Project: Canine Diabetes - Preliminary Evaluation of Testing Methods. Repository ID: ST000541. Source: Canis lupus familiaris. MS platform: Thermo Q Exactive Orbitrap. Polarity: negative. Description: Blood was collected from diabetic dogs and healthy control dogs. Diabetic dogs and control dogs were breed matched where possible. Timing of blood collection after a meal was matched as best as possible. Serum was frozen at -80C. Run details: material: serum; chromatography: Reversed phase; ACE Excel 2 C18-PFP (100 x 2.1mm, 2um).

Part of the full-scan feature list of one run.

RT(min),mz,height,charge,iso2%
14.53,926.5213,7.3e4,-,-
14.53,746.5549,7.1e4,-,-
14.53,286.8409,5.7e4,-,-
14.53,870.5465,5.5e4,-,-
14.53,875.4930,5.4e4,-,-
14.53,257.8447,4.8e4,-,-
14.53,898.4901,4.3e4,1,-
14.53,664.3823,3.8e4,1,-
14.53,706.3922,3.3e4,-,-
14.55,882.6200,4.6e4,1,-
14.56,159.9390,1.4e5,-,-
14.56,174.8634,1.0e5,-,-
14.56,205.9661,7.4e4,-,-
14.56,116.7951,6.2e4,-,-
14.56,159.0673,4.6e4,-,-
14.56,150.0671,3.2e4,-,-
14.57,117.0601,9.3e4,-,-
14.57,337.2051,5.9e4,-,-
14.57,927.5254,5.5e4,-,-
14.57,116.7989,4.1e4,-,-
14.59,98.9389,1.7e5,-,-
14.59,295.2275,3.3e4,-,-
14.63,213.0151,8.8e4,-,-
14.63,585.3510,4.8e4,-,-
14.64,508.3345,2.7e5,1,4
14.64,196.0250,9.0e4,-,-
14.64,92.0829,5.4e4,-,-
14.64,130.9362,4.2e4,-,-
14.64,165.0191,3.9e4,-,-
14.66,203.9393,1.2e5,-,-
14.66,716.2918,1.1e5,1,48
14.66,638.2979,8.8e4,1,-
14.66,205.9371,8.6e4,-,-
14.66,668.2886,7.7e4,1,11
14.66,194.9735,3.7e4,-,-
14.67,708.2799,1.3e5,1,-
14.67,704.3343,6.0e4,1,-
14.68,740.2181,5.8e4,1,39
14.68,626.3222,5.4e4,1,37
14.68,466.3293,4.1e4,-,-
14.72,299.2589,9.0e4,-,-
14.74,594.3779,1.4e5,1,-
14.74,464.3149,8.6e4,-,-
14.76,90.0093,3.3e4,-,-
14.78,148.0516,7.4e4,-,-
14.78,116.7976,5.7e4,-,-
14.78,191.0572,3.6e4,-,-
14.78,119.0247,3.4e4,-,-
14.79,92.0842,6.2e4,-,-
14.81,165.0406,1.3e5,-,-
14.81,240.0595,1.0e5,-,-
14.81,223.0277,6.0e4,-,-
14.81,241.0561,5.4e4,-,-
14.81,507.1220,4.2e4,-,-
14.81,269.2121,3.4e4,-,-
14.81,688.4197,3.3e4,-,-
14.83,307.1947,3.8e4,-,-
14.85,92.0250,2.0e5,-,-
14.86,622.3719,5.0e4,-,-
14.86,159.0674,4.6e4,-,-
14.86,104.0251,4.4e4,-,-
14.86,90.0092,3.7e4,-,-
14.86,121.0405,3.6e4,-,-
14.86,232.9325,3.3e4,-,-
14.87,827.5637,1.8e5,-,-
14.87,339.1995,1.4e5,-,-
14.87,290.8535,4.3e4,-,-
14.89,636.3902,3.7e5,1,8
14.89,99.9254,2.9e5,-,-
14.89,764.5237,4.6e4,-,-
14.90,199.8507,9.4e4,-,-
14.91,826.5604,3.8e5,-,-
14.91,340.2031,3.9e4,-,-
14.93,464.3143,5.1e4,1,-
14.94,92.0839,6.5e4,-,-
14.95,249.1493,6.4e4,-,-
14.95,870.5463,5.5e4,-,-
14.95,297.2431,5.1e4,-,-
14.97,554.3822,9.0e4,1,-
14.99,212.9107,1.1e5,-,-
14.99,197.8078,6.7e4,-,-
14.99,257.8575,4.4e4,-,-
14.99,90.0093,3.4e4,-,-
15.01,153.8684,1.4e5,-,-
15.01,195.8109,4.6e4,-,-
15.02,874.4903,1.1e5,1,-
15.02,155.8656,9.9e4,-,-
15.06,872.5629,3.3e4,-,-
15.08,99.9254,2.8e5,-,-
15.08,136.0514,1.8e5,-,-
15.08,132.0565,1.5e5,-,-
15.08,271.2277,1.4e5,1,-
15.08,148.0516,1.0e5,-,-
15.08,171.0673,8.4e4,-,-
15.08,147.0673,6.3e4,-,-
15.08,172.0628,5.5e4,-,-
15.08,175.0623,5.4e4,-,-
15.08,134.0724,5.2e4,-,-
15.08,104.0251,5.2e4,-,-
15.08,299.2593,4.9e4,-,-
15.08,297.2431,4.9e4,-,-
15.08,121.0404,4.7e4,-,-
15.08,125.0358,4.6e4,-,-
15.08,184.0625,4.3e4,-,-
15.08,177.0782,4.3e4,-,-
15.08,158.0470,4.3e4,-,-
15.08,189.0780,4.2e4,-,-
15.08,120.0203,3.9e4,-,-
15.08,155.0364,3.8e4,-,-
15.08,135.0309,3.8e4,-,-
15.08,162.0672,3.7e4,-,-
15.08,144.0565,3.7e4,-,-
15.08,119.0248,3.7e4,-,-
15.08,187.0624,3.6e4,-,-
15.08,198.0780,3.4e4,-,-
15.08,111.0198,3.4e4,-,-
15.08,164.0466,3.3e4,-,-
15.08,137.0352,3.3e4,-,-
15.10,116.9622,1.5e5,-,-
15.10,116.7987,3.3e4,-,-
15.13,269.2120,7.0e4,-,-
15.14,880.6076,1.1e5,-,-
15.14,91.0297,7.3e4,-,-
15.14,694.4305,6.5e4,1,-
15.14,928.5301,4.1e4,1,-
15.16,90.0093,4.5e4,-,-
15.16,899.4932,3.3e4,-,-
15.19,172.0628,3.6e4,-,-
15.20,92.0831,4.7e4,-,-
15.23,803.5637,4.2e5,-,-
15.23,538.1271,6.1e4,-,-
15.24,582.3775,9.5e4,1,-
15.25,96.9693,5.0e4,-,-
15.27,99.9253,2.9e5,-,-
15.27,107.0250,8.1e4,-,-
15.27,121.0404,3.3e4,-,-
15.28,98.9389,1.9e5,-,-
15.28,117.0605,8.5e4,-,-
15.28,171.0673,6.8e4,-,-
15.28,116.7952,6.5e4,-,-
15.28,159.0675,6.3e4,-,-
15.28,150.0671,4.3e4,-,-
15.28,138.0671,4.0e4,-,-
15.28,90.0093,3.6e4,-,-
15.28,155.0362,3.3e4,-,-
15.29,186.0783,5.1e4,-,-
15.29,180.8996,3.4e4,-,-
15.31,92.0831,6.1e4,-,-
15.32,301.2173,5.6e4,-,-
15.33,112.9987,9.2e4,-,-
15.33,792.5314,4.5e4,-,-
15.35,217.8536,2.7e5,-,-
15.35,666.3983,1.6e5,1,-
15.35,116.8952,1.5e5,-,-
15.36,99.9253,2.8e5,-,-
15.38,926.5216,1.1e5,-,-
15.40,147.0674,4.6e4,-,-
15.40,692.4516,4.4e4,1,-
15.42,90.0093,6.1e4,-,-
15.42,844.5615,4.0e4,-,-
15.43,676.4196,1.3e5,1,-
15.43,220.1469,6.8e4,-,-
15.43,200.8589,4.3e4,-,-
15.43,219.8533,4.2e4,-,-
15.43,95.0248,4.0e4,-,-
15.44,805.5778,1.3e5,-,-
15.44,885.5498,5.1e4,-,-
15.46,881.6105,5.8e4,-,-
15.46,425.1482,3.6e4,-,-
15.47,277.2170,6.5e4,-,-
15.47,898.4899,4.7e4,-,-
15.49,927.5249,7.3e4,-,-
15.49,806.5827,5.1e4,-,-
15.51,90.0093,5.7e4,-,-
15.51,316.7791,4.0e4,1,-
15.52,116.8943,1.5e5,-,-
15.55,804.5731,3.1e5,-,-
15.55,800.5447,1.4e5,-,-
15.55,509.1238,8.1e4,-,-
15.55,92.0835,7.2e4,-,-
15.56,214.8592,1.2e5,-,-
15.59,922.5775,4.7e4,1,-
15.62,92.0250,2.7e5,-,-
15.62,734.4244,5.4e4,1,-
15.66,313.0783,2.8e5,1,17
15.66,240.0596,1.0e5,-,-
15.66,581.1399,8.2e4,1,30
15.66,92.0835,7.6e4,-,-
15.66,223.0280,6.3e4,-,-
15.67,241.0559,6.3e4,-,-
15.67,692.4145,5.5e4,-,-
15.67,90.0092,5.1e4,-,-
15.67,91.0216,3.5e4,-,-
15.67,95.0249,3.4e4,-,-
15.69,433.3322,3.2e4,-,-
15.70,98.9389,2.0e5,-,-
15.74,117.0605,8.7e4,-,-
15.75,186.0784,4.7e4,-,-
15.75,116.7985,4.2e4,-,-
15.77,883.6248,4.8e4,-,-
15.77,288.8366,3.9e4,-,-
15.77,150.0671,3.5e4,-,-
15.78,375.1323,3.9e4,-,-
15.78,119.9240,3.3e4,-,-
15.79,99.9253,2.9e5,-,-
15.79,328.9036,4.8e4,-,-
15.82,801.5480,8.1e4,-,-
15.83,220.8489,1.2e5,-,-
15.83,92.0828,6.1e4,-,-
15.83,176.8591,4.4e4,-,-
15.85,131.0363,4.4e5,-,-
15.85,130.0410,3.8e5,-,-
15.85,116.0254,3.5e5,-,-
15.85,122.0360,2.7e5,-,-
15.85,120.0566,2.5e5,-,-
15.85,110.0359,2.4e5,-,-
15.85,157.0518,2.4e5,-,-
15.85,163.0625,2.2e5,-,-
15.85,117.0202,2.0e5,-,-
15.85,132.0566,2.0e5,-,-
15.85,136.0514,2.0e5,-,-
15.85,118.0409,1.7e5,-,-
15.85,148.0516,1.7e5,-,-
15.85,124.0516,1.6e5,-,-
15.85,133.0519,1.6e5,-,-
15.85,134.0359,1.5e5,-,-
15.85,159.0674,1.4e5,-,-
15.85,171.0674,1.4e5,-,-
15.85,121.0520,1.3e5,-,-
15.85,108.0201,1.2e5,-,-
15.85,107.0250,1.1e5,-,-
15.85,147.0675,1.0e5,-,-
15.85,149.0467,9.9e4,-,-
15.85,186.0784,9.8e4,-,-
15.85,172.0628,9.7e4,-,-
15.85,143.0362,9.5e4,-,-
15.85,175.0623,9.1e4,-,-
15.85,123.0563,8.0e4,-,-
15.85,155.0364,7.7e4,-,-
15.85,104.0252,7.6e4,-,-
15.85,184.0628,7.5e4,-,-
15.85,198.0782,7.2e4,-,-
15.85,138.0671,6.9e4,-,-
15.85,119.0362,6.9e4,-,-
15.85,189.0780,6.6e4,-,-
15.85,191.0574,6.6e4,-,-
15.85,150.0671,6.3e4,-,-
15.85,120.0203,6.2e4,-,-
15.85,158.0470,6.2e4,-,-
15.85,170.0472,6.2e4,-,-
15.85,144.0566,5.9e4,-,-
15.85,125.0357,5.8e4,-,-
15.85,142.0409,5.8e4,-,-
15.85,202.0732,5.8e4,-,-
15.85,105.0455,5.8e4,-,-
15.85,173.0466,5.4e4,-,-
15.85,177.0781,5.3e4,-,-
15.85,121.0404,5.2e4,-,-
15.85,119.0248,4.9e4,-,-
15.85,160.0515,4.9e4,-,-
15.85,173.0827,4.8e4,-,-
15.85,164.0465,4.8e4,-,-
15.85,162.0672,4.5e4,-,-
15.85,135.0309,4.5e4,-,-
15.85,113.0354,4.3e4,-,-
15.85,161.0830,4.2e4,-,-
15.85,210.0782,4.1e4,-,-
15.85,182.0471,4.0e4,-,-
15.85,111.0197,3.8e4,-,-
15.85,137.0354,3.6e4,-,-
15.85,160.0629,3.6e4,-,-
15.85,150.0306,3.4e4,-,-
15.86,112.9986,8.9e4,-,-
15.88,117.0602,6.7e4,-,-
15.89,596.3932,3.5e4,-,-
15.89,706.4300,3.3e4,1,-
15.90,92.0834,6.2e4,-,-
15.90,824.5451,5.1e4,-,-
15.92,401.1475,4.8e4,-,-
15.92,353.1420,3.5e4,-,-
15.94,733.5501,5.3e4,-,-
15.94,714.5078,4.8e4,-,-
15.96,716.4520,5.6e4,1,-
15.97,371.2200,2.4e5,1,-
15.97,403.1584,1.6e5,1,-
15.97,451.1634,1.3e5,-,-
15.97,349.2383,7.9e4,-,-
15.97,453.1593,4.8e4,-,-
15.98,116.9620,1.6e5,-,-
15.98,92.0825,5.5e4,-,-
15.98,445.3324,5.0e4,1,-
16.00,116.9641,1.0e5,-,-
16.00,186.0784,9.3e4,-,-
16.00,175.0625,6.5e4,-,-
16.00,134.0724,5.7e4,-,-
16.00,155.0362,5.2e4,-,-
16.00,184.0627,5.0e4,-,-
16.00,194.9734,5.0e4,-,-
16.00,198.0782,4.6e4,-,-
16.00,189.0780,4.4e4,-,-
16.00,202.0734,3.9e4,-,-
16.00,121.0405,3.6e4,-,-
16.00,187.0625,3.6e4,-,-
16.00,162.0673,3.5e4,-,-
16.00,213.0894,3.2e4,-,-
16.01,92.0250,3.1e5,-,-
16.01,91.0298,6.7e4,-,-
16.01,117.0607,6.3e4,-,-
16.01,150.9163,5.7e4,-,-
16.01,135.0311,3.4e4,-,-
16.04,264.8589,3.7e4,-,-
16.07,99.9253,3.0e5,-,-
16.07,882.6213,8.1e4,-,-
16.07,286.8408,6.6e4,-,-
16.07,223.7982,3.4e4,-,-
16.08,174.8634,1.1e5,-,-
16.09,340.8588,3.3e4,-,-
16.11,329.2485,1.1e5,1,-
16.17,99.9254,2.9e5,-,-
16.20,123.9019,1.3e5,-,-
16.20,92.0850,5.8e4,-,-
16.20,82.9536,4.6e4,-,-
16.20,495.1510,4.2e4,-,-
16.21,142.9290,4.1e5,-,-
16.21,102.9322,2.8e5,-,-
16.21,427.1632,2.6e5,1,40
16.21,98.9389,2.6e5,-,-
16.21,162.9310,2.5e5,-,-
16.21,325.2381,1.5e5,1,-
16.21,347.2203,1.3e5,1,-
16.21,661.3985,1.1e5,1,-
16.21,398.1321,8.1e4,1,38
16.21,119.9329,6.1e4,-,-
16.21,499.0938,5.6e4,1,37
16.21,119.9241,5.2e4,-,-
16.21,415.2074,5.0e4,-,-
16.21,425.1628,4.3e4,-,-
16.21,377.1633,4.3e4,-,-
16.21,408.1605,4.1e4,-,-
16.21,196.9021,3.7e4,-,-
16.21,238.9131,3.4e4,-,-
16.23,473.2822,9.4e4,1,-
16.23,90.0093,8.4e4,-,-
16.23,163.9311,3.3e4,-,-
16.24,99.9253,3.0e5,-,-
16.24,116.8955,1.6e5,-,-
16.24,533.1816,8.2e4,1,-
16.24,740.5232,5.5e4,-,-
16.26,252.9031,8.2e4,-,-
16.26,116.7956,6.0e4,-,-
16.27,186.0785,4.5e4,-,-
16.28,256.8461,4.0e5,-,-
16.28,257.8455,9.2e4,-,-
16.28,445.3322,4.7e4,-,-
16.30,605.4055,1.5e5,1,7
16.30,283.2641,6.4e4,1,-
16.31,90.0093,1.2e5,-,-
16.31,431.1945,8.2e4,-,-
16.31,104.0251,6.9e4,-,-
16.31,91.0297,6.0e4,-,-
16.31,95.0249,5.1e4,-,-
16.31,150.0671,4.1e4,-,-
16.31,97.0406,3.5e4,-,-
16.31,164.0464,3.3e4,-,-
16.32,134.0724,3.4e4,-,-
16.34,383.1892,8.2e4,1,-
16.34,433.1902,4.4e4,-,-
16.37,92.0832,6.5e4,-,-
16.38,223.7982,4.1e4,-,-
16.38,299.2592,4.1e4,-,-
16.38,297.2433,4.0e4,-,-
16.43,99.9253,2.8e5,-,-
16.46,318.7787,4.8e4,-,-
16.47,99.9253,2.7e5,-,-
16.47,329.2487,1.6e5,1,-
16.47,722.4605,5.3e4,1,-
16.49,852.5747,1.2e5,-,-
16.49,125.9000,8.7e4,-,-
16.49,203.9392,8.0e4,-,-
16.49,205.9371,6.3e4,-,-
16.49,194.9735,4.4e4,-,-
16.49,177.0780,3.7e4,-,-
16.50,205.9661,9.9e4,-,-
16.50,171.0673,8.3e4,-,-
16.50,186.0784,7.7e4,-,-
16.50,159.0675,7.0e4,-,-
16.50,147.0674,7.0e4,-,-
16.50,175.0624,5.7e4,-,-
16.50,172.0629,5.6e4,-,-
16.50,191.0573,4.7e4,-,-
16.50,198.0782,4.7e4,-,-
16.50,184.0626,4.4e4,-,-
16.50,105.0454,4.1e4,-,-
16.50,135.0311,3.9e4,-,-
16.50,160.0515,3.4e4,-,-
16.50,162.0674,3.3e4,-,-
16.50,173.0465,3.3e4,-,-
16.50,189.0780,3.3e4,-,-
16.53,117.0602,9.1e4,-,-
16.53,116.7985,4.9e4,-,-
